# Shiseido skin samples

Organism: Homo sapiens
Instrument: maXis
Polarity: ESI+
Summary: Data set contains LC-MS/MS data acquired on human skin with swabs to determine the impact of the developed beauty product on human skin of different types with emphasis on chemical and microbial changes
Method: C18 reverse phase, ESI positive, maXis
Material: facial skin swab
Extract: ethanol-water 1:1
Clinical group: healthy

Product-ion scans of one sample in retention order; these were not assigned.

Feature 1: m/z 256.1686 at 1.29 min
strong (>30%): 239.1473
medium (5-30%): 240.1499 133.0841
weak (<5%): 89.0592

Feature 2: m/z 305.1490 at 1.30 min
strong (>30%): 289.0546 261.0483 257.0818 236.0853 227.8866 204.1104 175.9888 159.1095 137.0377 132.1022

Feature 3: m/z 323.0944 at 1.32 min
strong (>30%): 277.0942
medium (5-30%): 321.1485 302.9459 295.1081 251.0853 233.0638 207.0532 191.0589 189.0409 163.0836

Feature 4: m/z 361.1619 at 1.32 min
strong (>30%): 325.1529 307.1052 289.1492 244.0832 212.0907 183.1120 166.0867 157.0821 140.0820 86.0993

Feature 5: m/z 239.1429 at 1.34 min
strong (>30%): 133.0842 89.0593
medium (5-30%): 195.1214 177.1110 151.0945 134.0876 90.0634
weak (<5%): 221.1390 89.0798 87.0429

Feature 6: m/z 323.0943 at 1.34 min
strong (>30%): 295.1035 277.0946 251.0785
medium (5-30%): 321.1633 296.1098 279.1105 278.0965 233.0687 207.0535 189.0419

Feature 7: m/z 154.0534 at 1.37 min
strong (>30%): 154.0542
medium (5-30%): 141.0484 140.0614 136.1062 135.0017 132.0419 115.0075 114.0429 105.0386 100.9910

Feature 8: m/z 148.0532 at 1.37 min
strong (>30%): 139.0503
medium (5-30%): 148.0567 116.9995 115.0425 104.0284

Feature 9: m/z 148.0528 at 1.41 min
strong (>30%): 139.0504
medium (5-30%): 148.0514 130.0849 126.0425 116.0050 97.0043
weak (<5%): 134.0297

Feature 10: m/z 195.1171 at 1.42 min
strong (>30%): 195.1210 133.0833
medium (5-30%): 179.0959 179.0676 176.9830 175.9689 158.9675 148.0563 107.0635 89.0582

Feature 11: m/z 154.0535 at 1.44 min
strong (>30%): 154.0553 132.0434
medium (5-30%): 141.0463 133.0167 131.9723 125.0024 116.0559 105.9497 98.9890 96.0339

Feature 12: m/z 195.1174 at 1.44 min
strong (>30%): 176.9756 158.9709 139.0521 133.0847 107.0677 100.0638 89.0574
medium (5-30%): 179.9861 170.1858 166.9905

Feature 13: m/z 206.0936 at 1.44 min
strong (>30%): 189.0707 188.0676 148.0563 146.0577 139.0507
medium (5-30%): 188.9659 186.9707 184.0588 152.9491 126.0497

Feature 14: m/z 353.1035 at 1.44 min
strong (>30%): 307.1059 237.0626
medium (5-30%): 308.1463 308.1111 307.1397 305.1390 263.0805 219.0521 191.0599 154.0529

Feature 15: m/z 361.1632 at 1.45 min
strong (>30%): 359.1614 289.1501 263.1068 255.1042 213.1563 193.0621
medium (5-30%): 153.0177 123.0949 122.0879 118.0859

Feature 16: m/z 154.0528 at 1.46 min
strong (>30%): 154.0556
medium (5-30%): 145.0771 144.0171 119.0328 117.0402 114.0461
weak (<5%): 136.1037 125.0016

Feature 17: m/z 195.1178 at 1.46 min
strong (>30%): 179.0898 176.9819 175.9740 139.0895 133.0859 107.0710 89.0615
medium (5-30%): 193.0647 158.9645 151.0946

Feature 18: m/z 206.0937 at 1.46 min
strong (>30%): 188.0722 148.0567 139.0512
medium (5-30%): 195.0435 189.0718 186.9557 182.9728 173.0578 146.0601 144.8584

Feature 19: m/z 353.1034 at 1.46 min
strong (>30%): 307.1019
medium (5-30%): 308.1053 307.1428 277.1570 263.0856 239.1498 237.0640 191.0632 181.0728 175.0274

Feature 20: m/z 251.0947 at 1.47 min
strong (>30%): 234.9478
medium (5-30%): 236.8986 232.9269 231.9264 216.9354 210.9772 208.9648 198.9266

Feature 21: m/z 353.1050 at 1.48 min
strong (>30%): 307.1061
medium (5-30%): 353.1062 308.1108 264.0850 263.0762 237.0530 219.0529 209.0667 207.0514
weak (<5%): 215.0129

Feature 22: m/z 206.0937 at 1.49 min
strong (>30%): 148.0545 139.0503
medium (5-30%): 188.9693 188.0703 186.9662 170.9584 156.0718 149.0586 107.0882 95.0843

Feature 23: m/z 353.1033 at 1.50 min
strong (>30%): 307.1056 237.0609
medium (5-30%): 337.0411 308.1069 281.0883 277.0855 263.0741 219.0533 211.0144 96.9901

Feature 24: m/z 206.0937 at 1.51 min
strong (>30%): 139.0503
medium (5-30%): 188.0753 187.1496 165.0267
weak (<5%): 148.0540 117.0342

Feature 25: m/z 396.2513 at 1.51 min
strong (>30%): 396.2523 239.1483 158.1165
medium (5-30%): 394.1457 370.9142 368.8807 271.0361 240.1449 215.0997 95.1105

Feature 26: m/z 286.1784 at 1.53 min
strong (>30%): 269.1587
medium (5-30%): 271.1682 270.1616 262.9966 241.9725 239.1457 221.9240 145.0943 127.0868 101.0709

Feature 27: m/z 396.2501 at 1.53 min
strong (>30%): 239.1480 158.1170
medium (5-30%): 387.8907 381.2535 371.1366 281.0846 240.1495 207.0519 200.0564 95.0847

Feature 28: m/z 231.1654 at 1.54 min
strong (>30%): 231.1672 95.0847
medium (5-30%): 178.9087 153.0334 150.0047 140.1114 140.0954 132.1006 123.0820 117.0742

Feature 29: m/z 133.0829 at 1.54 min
strong (>30%): 133.0853 89.0583
medium (5-30%): 123.0327 107.0712 87.0253

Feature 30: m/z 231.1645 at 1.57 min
strong (>30%): 213.1102 213.0094 196.0345 185.1624 157.0478 141.1059 123.0827 116.0689 95.0815

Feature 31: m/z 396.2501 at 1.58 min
strong (>30%): 240.1522 239.1479 158.1175 95.0851
medium (5-30%): 393.9266 393.2484 329.1357 321.0515 277.1156 159.1204

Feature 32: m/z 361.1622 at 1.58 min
strong (>30%): 351.3737 301.1246 264.1224 263.1012 254.1175 227.1726 212.1098 206.0456 175.0513 139.0526

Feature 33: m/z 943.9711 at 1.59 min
strong (>30%): 940.9695 732.9247 695.6987 674.0443 654.2149 622.9491 621.3428 438.2969 415.0135 303.9214

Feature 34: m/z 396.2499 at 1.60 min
strong (>30%): 240.1474 239.1494 158.1160
medium (5-30%): 310.0117 295.1056 249.9376 210.1202 157.0826 136.0347 93.0697

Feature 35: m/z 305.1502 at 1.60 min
strong (>30%): 305.1512
medium (5-30%): 279.0097 263.8969 236.0327 235.0330 211.0643 205.1067 202.9025 166.0861 134.0218

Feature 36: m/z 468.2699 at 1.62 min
strong (>30%): 231.1688 231.1392 230.1368 229.1556
medium (5-30%): 468.2763 418.9117 408.1299 239.1496 161.0205 151.1008

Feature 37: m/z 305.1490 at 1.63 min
strong (>30%): 303.0378 211.0632 209.0667 175.0800
medium (5-30%): 303.1360 277.0933 211.0146 187.1104 166.0818 159.1014

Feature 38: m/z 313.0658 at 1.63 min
strong (>30%): 313.0676 293.1167 277.0976 239.1470 149.0565
medium (5-30%): 295.1024 287.0757 274.0026 257.0002 240.1486

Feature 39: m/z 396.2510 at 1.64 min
strong (>30%): 239.1501 158.1167
medium (5-30%): 363.1705 254.1524 241.1714 221.1417 191.0597 161.1031 95.0914
weak (<5%): 382.3519

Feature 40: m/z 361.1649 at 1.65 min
strong (>30%): 361.1692 263.1057
medium (5-30%): 359.2040 329.0572 289.1530 288.7489 284.1144 262.9213 219.0815 128.0784

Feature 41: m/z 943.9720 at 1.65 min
strong (>30%): 939.3991 769.8329 760.6559 746.2562 645.9282 560.0322 422.4896 398.4901 390.9850 157.0793

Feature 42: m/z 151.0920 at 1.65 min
strong (>30%): 135.1078 135.0616 131.9691 127.0032 121.0287 117.0913 89.0582
medium (5-30%): 133.0016

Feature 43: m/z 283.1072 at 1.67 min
strong (>30%): 263.1044 239.1473
medium (5-30%): 273.0384 264.1051 259.1384 215.0165 210.0764 193.0659 175.0547 139.0579

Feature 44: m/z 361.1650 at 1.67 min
strong (>30%): 361.1703
medium (5-30%): 345.1213 331.2101 302.1336 264.1121 263.1077 247.1288 230.1145 155.0760 128.0774

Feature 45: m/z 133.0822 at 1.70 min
strong (>30%): 133.0834 112.0553 89.0589 86.0975
medium (5-30%): 88.0434

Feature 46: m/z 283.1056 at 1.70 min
strong (>30%): 263.1060
medium (5-30%): 283.1091 264.1035 239.1467 224.9445 209.0914 195.0688 193.0618 175.0586 132.1044

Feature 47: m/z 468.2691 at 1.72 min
strong (>30%): 231.1695 230.1379
medium (5-30%): 239.1490 232.1724 231.1427 229.1528 140.1037 95.0831
weak (<5%): 231.2054

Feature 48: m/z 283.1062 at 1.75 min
strong (>30%): 263.1054 239.1456
medium (5-30%): 264.1179 259.0896 219.0813 195.0633 194.0634 193.0646 154.0546 133.0857

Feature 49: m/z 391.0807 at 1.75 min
strong (>30%): 391.0855 277.0974 273.1270 251.0777 154.0555
medium (5-30%): 295.1075 258.1201 233.0697 207.0517 139.0483

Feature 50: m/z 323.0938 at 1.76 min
strong (>30%): 277.0941
medium (5-30%): 295.1058 278.0979 251.0787 233.0695 207.0545 189.0430
weak (<5%): 225.0658 163.0243

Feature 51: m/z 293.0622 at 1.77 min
strong (>30%): 291.1412
medium (5-30%): 255.0611 249.1584 249.0878 249.0335 247.0291 205.0113 179.0096 136.0751 118.0637

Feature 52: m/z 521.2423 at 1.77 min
strong (>30%): 283.1129 263.1062
medium (5-30%): 519.2162 504.2686 293.0684 284.1157 277.0864 264.1107 261.1331 219.0787

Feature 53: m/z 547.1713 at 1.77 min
strong (>30%): 503.1917 277.0940
medium (5-30%): 547.1765 504.1942 313.0750 295.1052 278.0902 258.0287 251.0754 233.0665

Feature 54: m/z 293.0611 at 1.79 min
strong (>30%): 291.1389 291.0788 249.1554 249.0882 249.0406 205.0259 179.0025 160.9904 159.9786 139.0495

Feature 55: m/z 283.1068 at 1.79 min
strong (>30%): 263.1061
medium (5-30%): 278.0988 264.1127 239.1442 219.0816 193.0630 133.0838
weak (<5%): 235.1419 220.0915 196.0678

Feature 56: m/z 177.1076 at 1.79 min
strong (>30%): 177.1106 89.0614
medium (5-30%): 148.9747 139.0528 135.9785 133.0847

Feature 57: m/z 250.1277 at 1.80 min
strong (>30%): 239.1439 231.0739 224.0554 161.0277 139.0507 131.1186 131.0609
medium (5-30%): 234.9504 172.0138 87.0465

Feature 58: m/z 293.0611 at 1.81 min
strong (>30%): 249.1557 120.0767
medium (5-30%): 291.1320 291.0713 249.0880 240.1326 222.0162 205.0107 185.0397 158.0859

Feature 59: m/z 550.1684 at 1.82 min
strong (>30%): 277.0959
medium (5-30%): 547.1937 503.2117 410.0591 401.1759 401.0735 383.9576 313.0735 295.1028 233.0686

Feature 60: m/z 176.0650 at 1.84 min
strong (>30%): 158.9699 157.9973 154.0527 132.0459
medium (5-30%): 166.9652 156.9746 154.0734 153.9513

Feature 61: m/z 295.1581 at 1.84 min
strong (>30%): 249.1584
medium (5-30%): 249.2180 224.0594 206.0407 166.0883 163.1486 138.0556 137.0756 120.0750 95.0853

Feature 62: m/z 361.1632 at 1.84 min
strong (>30%): 361.1684
medium (5-30%): 345.1226 344.2081 303.1443 302.1189 289.1479 209.0914 187.1069 146.0907 128.0786

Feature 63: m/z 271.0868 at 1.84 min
strong (>30%): 271.0888 234.9504 229.0831
medium (5-30%): 255.9314 254.9720 254.0797 230.0831 183.0734 178.1209 136.0997

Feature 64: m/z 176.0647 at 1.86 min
strong (>30%): 158.9642 154.0542 148.0547
medium (5-30%): 163.0278 157.9992 145.0171 141.0465 135.9645 131.0697 100.9915

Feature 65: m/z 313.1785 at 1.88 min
strong (>30%): 269.1644 177.1152 151.0963 145.0835 133.0846 101.0579
medium (5-30%): 276.9140 189.1120 163.0937 119.0705

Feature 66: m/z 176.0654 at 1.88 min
strong (>30%): 176.0684
medium (5-30%): 154.0557
weak (<5%): 163.0382 161.0084 158.0009 156.9709 140.9392 132.0384 126.0407 95.0876

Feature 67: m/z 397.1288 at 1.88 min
strong (>30%): 351.1314
medium (5-30%): 352.1368 307.1043 263.0778 245.0646 219.0561 175.0282
weak (<5%): 353.1518 264.0802 237.0693

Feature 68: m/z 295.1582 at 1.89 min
strong (>30%): 249.1562
medium (5-30%): 274.0227 250.1600 235.0457 232.0896 209.9725 205.0371 187.0910 184.0708 155.0808

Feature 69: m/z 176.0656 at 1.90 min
strong (>30%): 176.0691
medium (5-30%): 154.0562 132.0414 123.0392
weak (<5%): 173.0135 158.9738 133.9777 131.0339 120.9550 104.0303

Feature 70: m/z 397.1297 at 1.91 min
strong (>30%): 351.1298
medium (5-30%): 352.1365 307.1042 263.0795 219.0520
weak (<5%): 281.0898 237.0616

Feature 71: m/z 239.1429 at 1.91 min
strong (>30%): 237.1591 232.9215 223.0030 198.9564 195.1133 191.0741 177.1105 133.0863 90.0606 89.0600

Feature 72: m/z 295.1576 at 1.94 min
strong (>30%): 249.1580 120.0800
medium (5-30%): 250.1581 186.0862 166.1055 166.0826 136.0765 131.0464 109.0755 101.0561

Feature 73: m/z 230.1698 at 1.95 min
strong (>30%): 230.1735
medium (5-30%): 158.1116 141.0885 140.1051 123.0810 112.1100 95.0835
weak (<5%): 213.1493 141.1167 139.0852

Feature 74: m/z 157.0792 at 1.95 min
strong (>30%): 157.0822
medium (5-30%): 123.0784 95.0835
weak (<5%): 155.0883 142.9848 141.0899 120.9762 115.9598 110.0683

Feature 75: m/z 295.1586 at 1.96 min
strong (>30%): 249.1588
medium (5-30%): 293.0753 278.1004 250.1619 249.0807 232.1285 187.0531 166.0840 129.1047
weak (<5%): 224.0275

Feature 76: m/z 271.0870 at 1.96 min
strong (>30%): 229.0802
medium (5-30%): 262.9152 252.9587 234.9505 230.0751 183.0749 176.0686 163.0880 140.0906 139.0874

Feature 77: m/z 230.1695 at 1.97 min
strong (>30%): 158.1153 140.1055 112.1114 95.0847
medium (5-30%): 213.1708 212.1621 188.1158 141.1047 141.0883 123.0818

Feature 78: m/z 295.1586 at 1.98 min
strong (>30%): 249.1583
medium (5-30%): 250.1599
weak (<5%): 251.1722 249.0891 140.0936

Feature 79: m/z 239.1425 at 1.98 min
strong (>30%): 133.0845 89.0563
medium (5-30%): 227.9632 223.1283 219.9341 210.0738 195.2251 195.1167 163.0596 158.1153

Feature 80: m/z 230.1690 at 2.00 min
strong (>30%): 158.1171 140.1065 112.1121 95.0846
medium (5-30%): 212.1644 195.1361 141.1091 141.0914 124.0819 113.1133

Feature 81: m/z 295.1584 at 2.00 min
strong (>30%): 249.1588
medium (5-30%): 250.1616 249.0865
weak (<5%): 293.0695

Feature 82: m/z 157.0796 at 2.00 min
strong (>30%): 157.0831
medium (5-30%): 95.0847
weak (<5%): 123.0817 110.0723 102.9674

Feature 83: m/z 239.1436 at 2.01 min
strong (>30%): 221.0430 205.1115 200.1274 166.0833 154.1245 134.0906 133.0820 111.0739 90.0621 89.0566

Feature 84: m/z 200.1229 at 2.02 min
strong (>30%): 200.1266 154.1215
medium (5-30%): 155.1265 112.1111 95.0850
weak (<5%): 182.1151

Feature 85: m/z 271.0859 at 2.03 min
strong (>30%): 252.9751 234.9484 229.0791 212.0491 198.9322 177.0768 176.0716 138.1015
medium (5-30%): 269.1001 224.1651

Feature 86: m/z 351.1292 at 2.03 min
strong (>30%): 349.1425 314.8727 307.1178 299.9259 288.1133 263.1759 255.0508 251.0786 156.0755 136.0725

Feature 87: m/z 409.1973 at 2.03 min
strong (>30%): 409.2023
medium (5-30%): 304.9810 300.0617 291.1021 233.0636 224.0989 208.9693 130.0491 110.0701 101.0616

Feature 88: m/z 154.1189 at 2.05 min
strong (>30%): 154.1205
medium (5-30%): 136.9558 132.0620 132.0423 112.1100 95.0868
weak (<5%): 131.0634

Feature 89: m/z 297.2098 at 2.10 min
strong (>30%): 297.2137 283.1733 280.1879
medium (5-30%): 281.2000 234.1833 177.1138 161.0653 133.0861 112.1093 95.0888

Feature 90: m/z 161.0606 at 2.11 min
strong (>30%): 161.0634
medium (5-30%): 148.0549 139.0507 126.0417 117.0404 100.9889
weak (<5%): 146.0173 145.0143 138.0400 97.0688

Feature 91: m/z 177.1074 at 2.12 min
strong (>30%): 89.0603
medium (5-30%): 141.9399 133.0852 107.0683 89.0847

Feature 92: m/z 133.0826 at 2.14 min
strong (>30%): 133.0858 89.0564
medium (5-30%): 86.1009
weak (<5%): 89.0038 87.0918

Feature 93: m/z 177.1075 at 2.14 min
strong (>30%): 159.9711 158.9731 141.9540 140.9550 113.0222 89.0559
medium (5-30%): 159.1290

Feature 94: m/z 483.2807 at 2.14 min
strong (>30%): 283.1715
medium (5-30%): 481.2410 474.5498 396.1542 391.2039 337.0954 284.1861 283.1017 201.1240 198.0802

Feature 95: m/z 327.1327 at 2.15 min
strong (>30%): 307.1340 193.0633
medium (5-30%): 325.2303 308.1364 287.1041 283.1741 194.0636 169.0460 163.0693 158.1234

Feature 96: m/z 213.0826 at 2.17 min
strong (>30%): 197.1492 195.1197 195.0862 193.0238 191.0703 179.1144 169.0565 167.0660 160.0823 160.0543

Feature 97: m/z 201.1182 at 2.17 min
strong (>30%): 189.0407 183.1134 178.0670 176.9799 167.0173 166.0488 159.1402 149.0154 140.1136 109.1008

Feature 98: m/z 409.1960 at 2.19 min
strong (>30%): 347.1664 228.1216
medium (5-30%): 406.9631 367.1855 347.2173 321.1803 260.0836 205.1007 192.0909 183.1130

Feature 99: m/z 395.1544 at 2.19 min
strong (>30%): 393.1991 351.1302 351.1079 263.0738
medium (5-30%): 347.1458 307.1224 233.0625 229.1194 194.0795 186.0934

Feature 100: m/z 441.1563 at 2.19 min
strong (>30%): 395.1587
medium (5-30%): 439.1850 396.1623 351.1293 307.1059 263.0791 219.0508
weak (<5%): 397.1666 324.1176
